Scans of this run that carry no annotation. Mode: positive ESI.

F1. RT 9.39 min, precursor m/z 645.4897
163.112 127 / 181.084 132 / 219.098 140 / 251.118 143 / 266.121 151 / 276.196 129 / 293.136 202 / 305.171 135 / 306.166 172 / 307.163 210 / 308.971 156 / 457.397 140 / 565.380 135 / 612.434 140 / 634.339 140 / 643.421 191 / 643.480 477 / 645.494 999

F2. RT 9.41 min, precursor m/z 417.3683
110.068 248 / 116.064 335 / 123.042 243 / 138.103 308 / 149.091 254 / 192.076 265 / 195.095 254 / 265.184 248 / 289.091 259 / 317.201 254 / 359.299 292 / 360.299 238 / 377.183 270 / 401.303 405 / 415.270 227 / 415.354 243 / 415.364 227 / 417.374 999

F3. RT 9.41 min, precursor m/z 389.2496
63.968 159 / 108.015 197 / 121.098 152 / 135.074 183 / 141.092 145 / 147.107 156 / 149.023 353 / 150.065 169 / 157.016 149 / 181.083 173 / 183.111 187 / 191.101 145 / 253.109 145 / 331.148 152 / 369.232 152 / 387.196 159 / 387.302 211 / 389.248 999

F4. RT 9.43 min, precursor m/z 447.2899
107.966 119 / 123.077 125 / 153.118 153 / 179.106 117 / 181.070 119 / 191.167 117 / 205.089 122 / 209.084 117 / 217.123 132 / 233.125 150 / 296.046 122 / 385.201 112 / 389.219 112 / 391.242 145 / 445.265 189 / 445.294 202 / 445.358 187 / 447.289 999

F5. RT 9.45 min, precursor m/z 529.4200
109.098 151 / 111.985 169 / 165.086 128 / 165.158 154 / 245.149 120 / 261.110 120 / 331.266 125 / 335.217 133 / 352.372 131 / 416.358 136 / 425.147 120 / 439.386 125 / 445.364 125 / 469.162 128 / 526.628 149 / 527.336 156 / 527.408 241 / 529.422 999

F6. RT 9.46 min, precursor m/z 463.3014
107.089 201 / 151.118 239 / 196.058 214 / 205.086 222 / 207.100 214 / 221.121 210 / 233.070 206 / 262.082 235 / 265.145 264 / 269.306 201 / 278.181 222 / 327.154 210 / 335.188 201 / 401.291 264 / 445.297 214 / 461.272 508 / 461.333 348 / 463.300 999

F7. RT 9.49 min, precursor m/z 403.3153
131.091 537 / 141.089 537 / 153.054 637 / 184.890 537 / 236.972 599 / 244.137 712 / 255.158 624 / 271.148 549 / 276.176 575 / 277.172 612 / 283.152 674 / 293.132 575 / 311.193 662 / 319.190 549 / 331.224 549 / 358.176 549 / 361.229 562 / 403.320 999

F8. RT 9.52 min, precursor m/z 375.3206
127.037 562 / 135.051 675 / 138.063 537 / 150.088 612 / 155.028 525 / 170.963 487 / 175.163 649 / 189.126 487 / 207.155 574 / 239.079 549 / 250.110 637 / 255.156 500 / 263.124 475 / 307.155 675 / 319.187 549 / 319.251 549 / 373.223 999 / 375.320 512

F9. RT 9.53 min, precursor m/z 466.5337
109.101 67 / 137.093 70 / 149.052 66 / 151.145 57 / 172.074 60 / 177.049 79 / 205.041 61 / 209.096 59 / 216.924 59 / 285.226 70 / 291.153 68 / 294.187 57 / 331.101 68 / 347.180 67 / 351.179 57 / 464.398 57 / 464.549 59 / 466.535 999

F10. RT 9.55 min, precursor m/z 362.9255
123.040 267 / 123.076 213 / 158.962 524 / 187.038 242 / 193.079 228 / 226.948 378 / 233.116 228 / 275.119 223 / 277.180 218 / 300.154 228 / 301.210 223 / 303.196 233 / 305.213 228 / 307.156 238 / 360.248 233 / 361.131 257 / 361.229 941 / 361.270 999

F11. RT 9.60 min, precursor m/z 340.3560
71.986 116 / 97.066 127 / 108.963 110 / 109.104 108 / 114.102 108 / 123.110 105 / 137.129 119 / 163.031 110 / 163.072 124 / 170.154 119 / 178.088 121 / 191.074 141 / 202.891 146 / 252.176 124 / 266.076 138 / 305.170 127 / 338.336 124 / 340.354 999

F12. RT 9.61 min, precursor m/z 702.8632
139.026 148 / 184.070 145 / 226.949 999 / 227.951 154 / 339.186 174 / 348.330 154 / 349.152 201 / 362.927 470 / 363.256 157 / 373.232 145 / 397.159 151 / 420.233 168 / 447.283 163 / 466.536 236 / 637.486 157 / 653.434 177 / 699.561 177 / 700.507 180

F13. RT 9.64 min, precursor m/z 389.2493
107.080 97 / 123.122 101 / 153.991 103 / 155.070 99 / 162.057 109 / 191.063 84 / 218.078 97 / 219.064 86 / 255.124 94 / 261.107 103 / 265.181 97 / 279.231 88 / 331.212 86 / 335.181 88 / 342.155 145 / 373.246 84 / 387.234 126 / 389.247 999

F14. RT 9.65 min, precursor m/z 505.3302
123.117 147 / 137.095 160 / 163.149 139 / 210.107 144 / 249.195 139 / 251.146 144 / 277.171 162 / 319.190 252 / 346.202 157 / 349.134 147 / 435.245 144 / 443.353 155 / 447.244 144 / 502.334 139 / 503.308 278 / 503.397 237 / 503.444 250 / 505.336 999

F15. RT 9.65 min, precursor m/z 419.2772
123.115 205 / 127.030 205 / 193.082 242 / 214.839 205 / 223.094 188 / 231.154 192 / 304.059 234 / 309.227 192 / 321.185 201 / 359.255 230 / 363.219 188 / 369.738 230 / 371.245 213 / 401.294 368 / 417.261 380 / 417.301 376 / 417.374 268 / 419.277 999

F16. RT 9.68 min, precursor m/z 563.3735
158.962 281 / 165.078 164 / 192.999 161 / 203.101 155 / 223.091 253 / 226.952 999 / 235.104 161 / 251.086 180 / 257.159 161 / 294.941 155 / 295.112 193 / 295.150 171 / 472.431 167 / 560.382 193 / 561.256 224 / 561.349 284 / 561.388 386 / 561.457 240

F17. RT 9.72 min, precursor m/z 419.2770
52.935 109 / 125.017 111 / 149.028 114 / 205.077 154 / 207.175 136 / 220.140 109 / 240.126 107 / 249.188 127 / 275.158 111 / 293.139 114 / 307.696 107 / 317.163 111 / 335.297 129 / 371.242 175 / 417.243 173 / 417.292 406 / 417.364 198 / 419.274 999

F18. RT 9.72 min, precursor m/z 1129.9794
196.089 46 / 226.946 95 / 368.014 39 / 456.815 37 / 463.236 38 / 465.067 39 / 466.533 999 / 467.533 311 / 468.546 108 / 469.550 42 / 524.630 39 / 546.363 37 / 551.839 35 / 637.964 39 / 793.565 37 / 876.675 37 / 968.754 36 / 982.543 38

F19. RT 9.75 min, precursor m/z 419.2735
123.041 187 / 133.104 217 / 199.097 180 / 205.126 242 / 207.140 191 / 235.088 213 / 235.125 279 / 261.145 246 / 293.129 264 / 331.188 275 / 333.200 180 / 371.308 206 / 373.425 184 / 401.259 180 / 417.256 287 / 417.285 610 / 417.377 264 / 419.273 999

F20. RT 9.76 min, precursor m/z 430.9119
123.076 502 / 138.094 248 / 151.152 296 / 158.963 999 / 160.972 243 / 186.186 275 / 187.056 243 / 193.088 270 / 203.104 248 / 221.110 243 / 226.952 354 / 278.178 307 / 303.188 333 / 342.192 264 / 365.182 296 / 375.276 396 / 429.263 291 / 429.306 391

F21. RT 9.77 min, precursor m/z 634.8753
178.809 163 / 216.145 152 / 226.950 999 / 235.156 152 / 237.166 180 / 362.925 522 / 430.911 300 / 432.927 210 / 520.181 161 / 567.333 171 / 588.041 158 / 631.495 180 / 631.518 302 / 631.539 223 / 631.607 174 / 632.469 259 / 632.514 174 / 633.353 163

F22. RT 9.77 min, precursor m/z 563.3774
123.115 155 / 158.962 406 / 184.983 162 / 193.082 155 / 198.160 200 / 226.950 783 / 227.945 225 / 235.138 225 / 237.107 235 / 255.156 162 / 335.144 155 / 403.336 181 / 493.266 178 / 561.351 526 / 561.367 349 / 561.376 270 / 561.449 276 / 563.377 999

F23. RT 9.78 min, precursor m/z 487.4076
137.097 119 / 145.099 148 / 158.961 303 / 178.088 119 / 191.181 124 / 216.918 135 / 226.949 140 / 256.043 140 / 375.207 191 / 387.250 155 / 429.255 171 / 430.343 171 / 431.349 140 / 454.767 148 / 485.191 127 / 485.354 225 / 485.396 280 / 487.406 999

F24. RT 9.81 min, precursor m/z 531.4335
123.041 224 / 165.088 209 / 195.074 213 / 223.090 268 / 226.949 264 / 265.177 217 / 305.148 224 / 347.260 217 / 363.171 408 / 417.243 253 / 417.356 287 / 457.397 393 / 463.288 272 / 471.380 242 / 473.412 239 / 529.379 268 / 529.420 878 / 531.437 999

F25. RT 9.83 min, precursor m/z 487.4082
108.087 94 / 165.126 84 / 193.088 98 / 216.923 135 / 249.147 82 / 351.205 82 / 374.197 84 / 375.169 84 / 389.198 81 / 400.135 79 / 401.306 81 / 423.183 108 / 429.343 86 / 431.269 81 / 485.244 140 / 485.307 158 / 485.397 386 / 487.408 999

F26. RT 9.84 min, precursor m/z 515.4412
107.966 229 / 115.071 192 / 121.061 255 / 181.051 189 / 181.155 192 / 243.928 215 / 268.284 192 / 326.160 196 / 375.241 189 / 429.360 281 / 455.386 355 / 457.407 259 / 459.407 440 / 512.289 311 / 513.369 240 / 513.414 444 / 513.871 414 / 515.439 999

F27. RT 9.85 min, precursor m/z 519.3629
127.093 163 / 138.063 151 / 247.140 200 / 273.898 177 / 363.234 160 / 407.235 203 / 422.266 171 / 450.304 148 / 453.295 157 / 459.412 365 / 484.862 157 / 516.349 200 / 516.441 357 / 517.343 342 / 517.366 208 / 517.386 311 / 517.451 342 / 519.357 999

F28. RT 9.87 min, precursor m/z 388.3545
121.032 863 / 123.084 726 / 149.018 726 / 193.081 636 / 220.163 620 / 250.103 787 / 263.129 590 / 274.950 620 / 278.097 787 / 320.182 636 / 321.184 878 / 323.145 620 / 331.186 999 / 331.213 741 / 333.193 984 / 341.191 620 / 386.189 636 / 386.283 999

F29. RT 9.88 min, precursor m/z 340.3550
88.074 101 / 97.103 118 / 102.093 219 / 109.102 91 / 116.105 93 / 119.005 95 / 128.105 91 / 155.025 95 / 158.146 101 / 165.030 105 / 189.124 97 / 189.840 103 / 207.085 95 / 272.251 108 / 276.150 91 / 284.306 91 / 316.344 124 / 340.356 999

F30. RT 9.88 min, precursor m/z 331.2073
91.061 180 / 97.065 141 / 119.083 102 / 122.029 100 / 125.017 105 / 129.034 136 / 147.995 97 / 176.073 105 / 177.051 127 / 193.082 105 / 197.116 119 / 230.793 102 / 240.274 125 / 248.187 166 / 249.078 111 / 259.148 122 / 329.200 169 / 331.206 999

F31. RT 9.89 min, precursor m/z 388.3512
91.052 757 / 158.974 666 / 184.886 605 / 209.122 681 / 213.022 621 / 218.081 742 / 229.115 711 / 234.159 575 / 235.095 636 / 247.197 666 / 261.135 999 / 301.178 575 / 318.131 681 / 331.203 560 / 331.246 621 / 333.170 742 / 333.223 757 / 359.194 575

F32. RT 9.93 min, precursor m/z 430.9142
133.987 155 / 137.132 182 / 155.080 168 / 158.962 999 / 187.073 161 / 218.133 168 / 226.947 420 / 252.884 155 / 261.148 182 / 277.169 148 / 315.177 175 / 319.197 165 / 347.258 175 / 353.677 161 / 391.137 145 / 392.177 158 / 429.266 286 / 429.314 515

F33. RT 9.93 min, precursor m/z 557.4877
158.960 324 / 161.096 224 / 181.080 237 / 205.157 224 / 226.949 517 / 242.110 276 / 257.159 241 / 319.233 224 / 345.243 237 / 349.111 224 / 389.333 272 / 498.280 224 / 499.397 245 / 499.469 333 / 554.371 456 / 554.862 289 / 555.460 565 / 557.486 999

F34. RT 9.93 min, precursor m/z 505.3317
123.042 124 / 133.001 99 / 151.149 103 / 177.086 156 / 181.122 114 / 209.044 120 / 223.101 124 / 259.238 97 / 289.216 103 / 291.225 126 / 292.152 109 / 297.153 107 / 445.358 105 / 457.282 97 / 503.299 225 / 503.365 177 / 503.407 198 / 505.334 999

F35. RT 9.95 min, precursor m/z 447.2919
106.948 171 / 137.057 74 / 175.033 72 / 180.989 93 / 194.073 90 / 235.094 78 / 251.119 94 / 279.154 118 / 291.144 74 / 307.123 72 / 327.186 72 / 353.112 74 / 389.228 117 / 445.257 145 / 445.294 200 / 445.333 225 / 445.365 198 / 447.291 999

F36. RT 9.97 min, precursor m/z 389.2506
112.118 81 / 161.053 72 / 186.888 86 / 191.071 79 / 195.095 82 / 261.160 94 / 265.142 87 / 275.139 77 / 277.143 74 / 299.168 87 / 319.229 79 / 333.173 76 / 333.274 86 / 334.147 86 / 347.288 77 / 387.197 131 / 387.230 114 / 389.249 999

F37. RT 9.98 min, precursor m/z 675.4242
165.086 212 / 185.137 220 / 279.151 270 / 329.250 212 / 460.354 216 / 503.423 274 / 585.521 239 / 607.387 224 / 653.425 201 / 655.513 239 / 672.483 239 / 672.502 432 / 673.435 201 / 673.490 409 / 673.509 309 / 673.528 478 / 673.546 498 / 675.427 999

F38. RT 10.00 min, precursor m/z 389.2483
105.006 67 / 166.100 88 / 184.969 95 / 193.076 71 / 194.950 93 / 237.141 164 / 239.852 83 / 241.154 85 / 249.110 85 / 261.142 75 / 317.159 71 / 329.173 77 / 331.178 79 / 332.207 90 / 333.197 75 / 375.177 88 / 387.245 149 / 389.249 999

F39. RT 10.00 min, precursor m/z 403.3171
123.083 284 / 125.093 278 / 167.084 260 / 193.081 337 / 207.106 349 / 209.153 272 / 219.140 266 / 221.112 343 / 307.145 266 / 315.153 260 / 316.709 278 / 317.241 307 / 331.213 260 / 360.356 307 / 385.197 301 / 386.201 260 / 401.300 301 / 403.315 999

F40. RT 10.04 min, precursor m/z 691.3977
109.102 138 / 123.047 256 / 145.087 151 / 158.961 197 / 189.110 131 / 226.948 149 / 235.138 143 / 335.151 133 / 352.894 190 / 417.200 136 / 447.940 156 / 466.531 248 / 658.417 159 / 687.518 174 / 688.411 179 / 688.470 174 / 689.545 259 / 691.398 999

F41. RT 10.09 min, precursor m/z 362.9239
90.973 161 / 111.031 134 / 146.064 129 / 153.049 124 / 158.961 571 / 160.994 131 / 224.099 131 / 226.947 410 / 233.066 139 / 235.128 131 / 265.135 126 / 277.106 153 / 303.190 146 / 307.126 168 / 317.208 153 / 361.182 470 / 361.220 947 / 361.269 999

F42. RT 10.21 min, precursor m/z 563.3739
121.060 150 / 158.965 152 / 201.175 116 / 226.950 853 / 245.075 122 / 291.123 108 / 293.171 137 / 473.393 148 / 501.387 133 / 503.401 108 / 560.419 140 / 560.472 160 / 560.491 146 / 560.497 148 / 561.362 332 / 561.429 112 / 561.445 171 / 563.376 999

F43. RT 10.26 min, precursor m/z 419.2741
121.096 156 / 148.931 166 / 179.099 177 / 205.083 163 / 266.173 180 / 273.108 184 / 289.165 170 / 293.121 160 / 307.207 166 / 333.132 170 / 351.211 166 / 353.168 200 / 362.229 173 / 375.257 187 / 405.388 156 / 417.244 231 / 417.368 411 / 419.274 999

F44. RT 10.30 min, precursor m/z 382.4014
98.095 221 / 116.111 271 / 125.014 261 / 125.139 290 / 127.028 207 / 140.141 438 / 158.150 846 / 158.965 212 / 159.157 231 / 172.117 207 / 172.170 217 / 177.119 226 / 177.167 231 / 179.141 212 / 193.126 212 / 255.113 202 / 345.246 226 / 382.402 999

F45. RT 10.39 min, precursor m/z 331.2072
101.849 72 / 121.096 74 / 123.115 65 / 125.057 81 / 147.115 65 / 153.089 62 / 161.104 89 / 188.103 65 / 207.023 64 / 220.134 86 / 225.156 72 / 228.171 70 / 247.129 88 / 265.143 86 / 272.997 82 / 275.167 72 / 287.146 79 / 331.207 999

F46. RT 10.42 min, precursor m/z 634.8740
133.005 86 / 149.091 75 / 158.965 149 / 226.949 999 / 227.954 108 / 283.251 116 / 289.250 90 / 293.139 84 / 309.274 83 / 325.059 76 / 362.925 122 / 391.247 77 / 494.568 80 / 507.364 105 / 569.384 156 / 631.482 82 / 631.526 166 / 633.342 116

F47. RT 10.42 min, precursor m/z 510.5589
137.064 204 / 144.091 195 / 175.034 183 / 223.091 265 / 254.285 219 / 270.254 207 / 282.308 198 / 285.872 180 / 286.309 265 / 290.226 177 / 307.218 192 / 374.044 189 / 492.534 271 / 493.547 235 / 507.329 362 / 508.323 292 / 508.547 381 / 510.559 999

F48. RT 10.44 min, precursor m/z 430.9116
123.039 284 / 138.087 327 / 158.962 999 / 175.034 278 / 185.129 267 / 233.119 262 / 248.084 284 / 251.036 327 / 293.201 278 / 304.090 284 / 331.178 289 / 335.192 273 / 373.160 284 / 373.185 273 / 429.196 431 / 429.237 475 / 429.284 273 / 429.325 497

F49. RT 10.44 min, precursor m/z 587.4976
181.081 250 / 309.327 142 / 331.109 151 / 335.223 183 / 354.180 163 / 375.320 197 / 445.272 180 / 451.222 256 / 497.434 142 / 521.402 209 / 527.445 180 / 569.421 148 / 569.482 276 / 585.292 221 / 585.322 142 / 585.371 221 / 585.482 703 / 587.496 999

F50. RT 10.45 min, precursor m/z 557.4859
109.098 162 / 118.000 148 / 158.961 194 / 226.950 293 / 273.144 194 / 308.909 154 / 374.233 154 / 375.193 165 / 403.268 239 / 471.413 151 / 489.410 216 / 493.310 196 / 501.406 191 / 554.554 157 / 554.871 196 / 555.396 157 / 555.471 472 / 557.488 999

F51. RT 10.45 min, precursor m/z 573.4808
123.040 202 / 204.109 159 / 216.923 156 / 333.202 159 / 364.198 162 / 431.355 173 / 459.400 196 / 473.351 193 / 474.445 159 / 505.347 185 / 570.489 162 / 570.568 208 / 571.308 182 / 571.420 269 / 571.461 999 / 571.503 436 / 571.915 580 / 573.484 491

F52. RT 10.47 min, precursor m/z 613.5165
153.121 295 / 205.038 390 / 219.129 371 / 226.952 319 / 257.151 295 / 283.263 528 / 293.147 276 / 311.295 342 / 527.481 295 / 543.452 290 / 545.466 423 / 610.568 271 / 611.366 628 / 611.407 685 / 611.504 714 / 611.582 271 / 611.622 290 / 613.520 999

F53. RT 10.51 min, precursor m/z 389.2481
109.061 50 / 163.072 53 / 165.083 65 / 178.990 57 / 181.121 53 / 184.975 67 / 187.981 55 / 260.124 61 / 262.159 58 / 265.084 58 / 277.137 52 / 280.777 57 / 306.173 53 / 317.190 50 / 333.163 58 / 333.200 100 / 341.198 50 / 389.251 999

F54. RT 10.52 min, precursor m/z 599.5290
101.061 69 / 135.002 73 / 157.099 73 / 222.088 77 / 226.949 113 / 253.135 73 / 309.991 75 / 319.197 77 / 324.145 72 / 324.902 77 / 335.190 69 / 359.198 102 / 403.228 70 / 596.383 135 / 597.322 110 / 597.386 80 / 597.501 181 / 599.533 999

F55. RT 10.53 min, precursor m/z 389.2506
137.081 444 / 179.011 414 / 184.915 414 / 189.115 434 / 211.132 515 / 215.192 616 / 235.173 424 / 255.204 464 / 273.210 626 / 279.227 424 / 293.164 454 / 317.244 484 / 333.253 424 / 346.301 464 / 359.374 444 / 387.242 757 / 387.294 999 / 387.350 545

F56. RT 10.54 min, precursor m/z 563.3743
149.042 164 / 153.084 156 / 158.991 411 / 164.109 133 / 226.990 999 / 238.199 146 / 262.215 133 / 327.247 180 / 351.206 135 / 351.277 153 / 357.213 130 / 361.348 138 / 500.545 148 / 506.656 159 / 560.615 224 / 561.433 390 / 561.513 346 / 561.595 193

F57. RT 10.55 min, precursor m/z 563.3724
159.019 306 / 179.165 102 / 195.130 90 / 207.176 85 / 221.227 96 / 227.030 999 / 228.037 93 / 312.253 104 / 321.251 104 / 363.316 96 / 375.390 94 / 389.407 176 / 475.508 94 / 501.560 110 / 560.667 106 / 561.388 86 / 561.546 189 / 561.637 211

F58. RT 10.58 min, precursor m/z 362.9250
159.019 999 / 207.211 154 / 221.245 172 / 227.028 450 / 247.226 151 / 249.189 208 / 251.212 267 / 265.243 154 / 291.293 157 / 305.316 231 / 308.267 160 / 333.149 148 / 345.318 148 / 361.288 258 / 361.330 777 / 361.339 605 / 361.357 718 / 361.395 993

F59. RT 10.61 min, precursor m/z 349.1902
123.155 775 / 159.020 631 / 163.128 473 / 179.044 552 / 197.948 460 / 209.215 473 / 221.160 552 / 221.192 972 / 223.201 447 / 234.207 434 / 263.290 447 / 277.239 999 / 289.242 552 / 292.302 552 / 293.252 592 / 306.245 697 / 347.322 828 / 347.389 802

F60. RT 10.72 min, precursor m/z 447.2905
109.022 55 / 125.023 53 / 165.090 80 / 237.100 63 / 261.095 59 / 289.146 57 / 314.371 61 / 321.169 53 / 333.287 60 / 374.062 62 / 377.217 90 / 387.243 62 / 389.231 65 / 399.233 77 / 444.346 56 / 445.277 218 / 445.352 149 / 447.288 999

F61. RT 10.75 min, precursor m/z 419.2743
165.057 129 / 205.120 114 / 206.078 121 / 207.062 119 / 276.003 149 / 277.092 142 / 291.114 121 / 291.250 144 / 293.141 238 / 307.152 124 / 309.167 114 / 329.133 134 / 351.203 159 / 359.221 205 / 363.138 126 / 371.237 215 / 417.258 435 / 419.272 999

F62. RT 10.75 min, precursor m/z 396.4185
123.112 320 / 158.150 447 / 172.169 999 / 173.169 581 / 179.173 380 / 180.987 336 / 211.126 343 / 215.063 336 / 221.118 604 / 222.149 320 / 243.928 358 / 248.133 350 / 248.174 365 / 254.148 343 / 275.085 328 / 304.214 343 / 394.355 336 / 396.416 716

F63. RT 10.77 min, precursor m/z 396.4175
112.114 179 / 121.061 158 / 144.137 226 / 149.133 301 / 154.158 161 / 157.044 168 / 165.168 161 / 172.167 999 / 245.080 161 / 251.125 175 / 263.163 236 / 279.188 165 / 310.201 172 / 323.246 193 / 335.181 215 / 337.195 161 / 341.172 211 / 396.415 544

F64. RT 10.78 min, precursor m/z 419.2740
85.068 239 / 109.106 220 / 207.098 257 / 209.076 234 / 247.166 373 / 265.142 320 / 293.134 230 / 330.200 252 / 333.165 351 / 357.231 297 / 361.188 261 / 375.246 230 / 375.293 230 / 408.283 288 / 417.249 639 / 417.295 999 / 417.363 234 / 419.274 882

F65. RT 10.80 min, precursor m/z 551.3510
123.042 201 / 179.067 184 / 185.115 191 / 185.218 218 / 219.208 198 / 231.136 184 / 233.109 232 / 251.110 249 / 255.130 198 / 295.170 245 / 345.121 191 / 351.189 228 / 492.548 515 / 493.554 331 / 494.555 215 / 549.352 331 / 549.380 382 / 551.353 999

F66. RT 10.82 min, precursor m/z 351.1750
121.099 290 / 178.953 298 / 181.084 298 / 193.085 467 / 195.097 322 / 199.058 346 / 235.129 346 / 238.136 306 / 251.144 274 / 263.160 330 / 265.123 290 / 275.169 346 / 291.158 467 / 293.184 346 / 297.127 298 / 327.926 395 / 331.171 274 / 349.189 999

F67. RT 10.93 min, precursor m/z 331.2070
109.062 72 / 119.081 88 / 121.104 43 / 132.985 44 / 148.055 69 / 173.083 41 / 183.057 43 / 192.176 47 / 193.076 49 / 236.002 54 / 244.143 54 / 261.071 65 / 263.140 47 / 287.159 51 / 291.054 47 / 291.118 56 / 329.199 112 / 331.208 999

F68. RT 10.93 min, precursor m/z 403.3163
135.002 887 / 179.140 459 / 198.992 438 / 226.948 520 / 273.145 571 / 285.125 459 / 287.139 469 / 289.064 550 / 303.139 550 / 305.097 438 / 313.197 540 / 317.210 612 / 326.341 448 / 331.211 754 / 343.142 459 / 345.210 724 / 401.302 795 / 403.319 999

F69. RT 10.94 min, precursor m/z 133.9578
49.014 197 / 62.924 210 / 93.055 185 / 106.063 271 / 120.079 851 / 121.085 999 / 121.129 197 / 122.084 210

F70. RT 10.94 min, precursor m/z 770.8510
141.165 138 / 158.959 166 / 163.090 145 / 189.851 117 / 226.948 999 / 294.939 182 / 362.926 484 / 430.909 494 / 432.919 171 / 445.251 112 / 447.266 112 / 489.383 122 / 501.486 112 / 573.818 119 / 655.543 119 / 767.575 133 / 767.704 140 / 768.634 178

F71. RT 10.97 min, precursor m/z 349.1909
167.064 722 / 177.160 768 / 181.086 692 / 193.076 707 / 203.110 676 / 204.075 661 / 223.091 707 / 237.104 615 / 244.174 676 / 261.110 661 / 264.138 815 / 291.136 676 / 291.224 692 / 295.146 692 / 303.150 722 / 315.149 646 / 331.177 692 / 347.202 999

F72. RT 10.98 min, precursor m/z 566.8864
76.991 54 / 158.964 268 / 162.050 58 / 176.978 66 / 226.950 999 / 230.927 59 / 243.954 64 / 261.149 71 / 273.159 63 / 282.314 57 / 284.292 117 / 310.318 57 / 312.335 74 / 325.161 54 / 465.528 77 / 563.375 123 / 564.384 101 / 565.372 207

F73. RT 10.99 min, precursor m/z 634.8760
158.961 263 / 226.951 999 / 227.951 222 / 228.952 110 / 251.132 146 / 362.919 293 / 403.233 129 / 425.272 112 / 430.918 120 / 482.533 157 / 502.348 106 / 557.418 103 / 567.359 129 / 631.452 133 / 631.504 168 / 632.449 120 / 632.554 136 / 633.357 116

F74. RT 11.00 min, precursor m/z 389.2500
160.980 52 / 175.071 52 / 181.124 57 / 185.013 59 / 188.980 52 / 191.064 80 / 215.122 58 / 221.117 54 / 233.113 56 / 235.093 56 / 254.105 54 / 273.177 52 / 275.163 56 / 317.200 63 / 373.234 56 / 387.225 72 / 387.286 76 / 389.251 999

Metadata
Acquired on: maXis
Material: filtrate of organisms from ARMS plate
Setting: coral reef ARMS plate
Title: Indonesian Coral Reef ARMS
Keywords: SILAC, Yeast
Repository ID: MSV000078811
